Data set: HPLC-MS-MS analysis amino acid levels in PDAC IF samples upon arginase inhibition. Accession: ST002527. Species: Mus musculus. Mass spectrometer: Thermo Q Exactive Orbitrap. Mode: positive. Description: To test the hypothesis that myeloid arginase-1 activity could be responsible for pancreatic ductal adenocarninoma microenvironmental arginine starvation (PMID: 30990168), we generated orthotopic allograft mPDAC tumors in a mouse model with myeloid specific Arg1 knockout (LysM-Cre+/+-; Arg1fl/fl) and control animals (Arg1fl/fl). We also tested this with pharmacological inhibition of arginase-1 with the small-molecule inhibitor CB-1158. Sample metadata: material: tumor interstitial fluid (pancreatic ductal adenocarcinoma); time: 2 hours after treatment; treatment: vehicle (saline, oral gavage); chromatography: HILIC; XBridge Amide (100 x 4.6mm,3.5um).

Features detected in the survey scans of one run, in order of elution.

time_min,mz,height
9.42,176.0292,1.8e5
9.45,186.9786,3.4e5
9.45,105.0035,3.2e5
9.45,132.0030,3.0e5
9.45,78.0313,2.3e5
9.45,186.9728,1.4e5
9.45,186.9409,1.1e5
9.45,145.9538,7.5e4
9.45,62.4859,7.3e4
9.47,269.0175,7.2e5
9.47,255.9861,3.5e5
9.47,65.0129,3.0e5
9.47,148.0228,2.1e5
9.47,174.0138,1.6e5
9.50,351.0183,7.5e5
9.50,186.9811,5.1e5
9.50,432.9724,4.7e5
9.50,146.0125,3.7e5
9.50,351.0296,3.2e5
9.50,298.0240,2.6e5
9.50,206.0394,2.6e5
9.50,188.1908,1.7e5
9.50,266.9555,1.7e5
9.50,185.8101,1.5e5
9.50,190.0022,1.4e5
9.50,104.4934,1.1e5
9.50,146.0390,8.1e4
9.52,268.9742,4.5e5
9.52,176.0657,3.2e5
9.52,269.0503,2.7e5
9.54,381.0113,5.4e5
9.54,105.0456,2.2e5
9.54,146.0235,2.0e5
9.54,350.9193,9.9e4
9.54,144.0791,9.8e4
9.54,64.0019,9.1e4
9.57,328.9530,4.8e5
9.57,284.0092,4.1e5
9.57,492.9591,2.8e5
9.57,214.0059,2.3e5
9.57,202.0060,2.3e5
9.59,134.0186,6.4e5
9.59,67.2483,5.2e5
9.59,62.9818,4.7e5
9.59,164.0291,2.6e5
9.59,87.7489,2.5e5
9.59,162.0498,2.3e5
9.59,228.9830,2.1e5
9.59,147.0157,2.0e5
9.59,108.2495,1.8e5
9.59,63.9969,1.8e5
9.59,136.0060,1.7e5
9.59,419.9913,1.7e5
9.59,350.7584,1.3e5
9.61,106.0391,2.5e5
9.61,114.0913,8.4e4
9.61,76.4786,6.6e4
9.64,436.0113,2.3e5
9.64,354.0080,1.9e5
9.64,91.0582,9.0e4
9.66,296.0653,8.4e5
9.66,156.0419,7.0e5
9.66,82.9447,5.4e5
9.66,96.9216,4.9e5
9.66,120.0031,4.2e5
9.66,268.9509,3.0e5
9.66,186.9027,2.9e5
9.66,136.0480,2.8e5
9.66,272.0059,2.6e5
9.66,105.0015,2.0e5
9.66,244.0522,1.4e5
9.66,138.0258,1.3e5
9.66,491.9652,1.1e5
9.68,186.9670,3.9e5
9.68,187.0446,2.9e5
9.68,183.0826,1.4e5
9.68,146.0265,1.3e5
9.68,145.9987,8.3e4
9.68,144.0653,7.2e4
9.71,187.0082,6.6e5
9.71,64.0140,4.9e5
9.71,105.0045,4.5e5
9.71,187.0244,4.1e5
9.71,146.0130,3.4e5
9.71,433.0431,2.3e5
9.71,149.0183,1.0e5
9.71,115.0695,9.9e4
9.71,168.0638,9.6e4
9.73,104.9795,4.6e5
9.73,186.9644,4.5e5
9.73,268.9443,3.2e5
9.73,351.0751,1.1e5
9.73,146.0388,9.4e4
9.73,83.1952,5.8e4
9.75,433.0150,8.5e5
9.78,62.9818,6.0e5
9.78,105.0320,3.7e5
9.78,187.0904,3.6e5
9.78,269.1626,2.7e5
9.78,146.0838,8.9e4
9.78,89.9681,7.4e4
9.83,187.0214,2.8e5
9.83,146.0135,2.7e5
9.83,229.1404,2.0e5
9.83,63.9973,1.5e5
9.83,80.9930,7.7e4
9.85,67.2484,4.9e5
9.85,286.9765,2.4e5
9.85,62.4864,8.7e4
9.87,62.9819,6.2e5
9.87,146.0129,3.3e5
9.87,166.0166,1.8e5
9.87,284.9931,1.8e5
9.87,284.9585,1.3e5
9.87,469.3273,1.2e5
9.87,186.9566,9.2e4
9.90,269.0342,1.5e5
9.90,105.4950,9.2e4
9.90,67.0417,7.7e4
9.90,60.0809,5.9e4
9.92,75.0570,3.5e5
9.92,104.9626,1.7e5
9.92,186.9247,1.7e5
9.92,64.9775,9.9e4
9.92,105.0226,8.4e4
9.92,105.0151,6.3e4
9.94,426.9865,3.8e5
9.94,104.9528,3.8e5
9.94,410.9558,3.8e5
9.94,186.9674,3.7e5
9.94,104.9801,3.4e5
9.94,64.0131,3.2e5
9.94,187.0874,3.1e5
9.94,268.8371,2.9e5
9.94,187.0272,2.8e5
9.94,432.9787,2.3e5
9.94,269.1576,2.2e5
9.94,105.0209,1.8e5
9.94,123.0027,1.3e5
9.94,300.0122,1.3e5
9.94,293.0081,1.2e5
9.94,269.1163,1.2e5
9.94,247.0037,1.1e5
9.94,304.9996,9.3e4
9.94,351.2396,7.4e4
9.97,490.9620,8.5e5
9.97,104.9979,4.2e5
9.97,187.0100,3.7e5
9.97,104.9852,3.6e5
9.97,164.9478,3.4e5
9.97,105.0000,3.3e5
9.97,187.0137,3.0e5
9.97,160.0342,2.7e5
9.97,269.0301,2.1e5
9.97,187.0180,1.9e5
9.97,147.0777,1.6e5
9.97,98.9187,1.4e5
9.97,301.9493,1.3e5
9.97,123.9713,1.1e5
9.97,189.9695,9.5e4
9.97,166.0480,8.9e4
9.99,229.0248,2.3e5
9.99,185.8092,1.2e5
9.99,104.4929,1.2e5
9.99,271.0651,1.1e5
9.99,105.0108,6.6e4
9.99,64.0297,5.9e4
10.02,269.0511,2.2e5
10.02,463.2992,1.2e5
10.02,404.2056,1.2e5
10.02,174.0139,6.9e4
10.02,86.9085,6.6e4
10.04,485.9853,2.8e5
10.04,130.0498,1.2e5
10.04,432.9202,1.1e5
10.04,486.4873,7.9e4
10.06,410.9388,2.7e5
10.06,376.9665,1.2e5
10.06,84.0443,9.5e4
10.08,146.0271,1.1e5
10.08,224.9508,1.0e5
10.11,121.9742,2.9e5
10.11,105.0459,1.8e5
10.11,178.9249,1.5e5
10.11,202.0060,1.3e5
10.11,138.0258,1.1e5
10.11,269.0434,1.0e5
10.11,268.8392,9.5e4
10.11,200.9745,8.3e4
10.11,64.9775,6.7e4
10.13,492.9410,2.2e5
10.13,286.9514,2.1e5
10.13,458.9441,1.4e5
10.13,271.9726,1.3e5
10.13,104.9637,1.2e5
10.13,376.3412,1.1e5
10.13,107.9667,9.9e4
10.16,289.9748,7.3e5
10.16,434.9835,5.5e5
10.16,371.9776,5.0e5
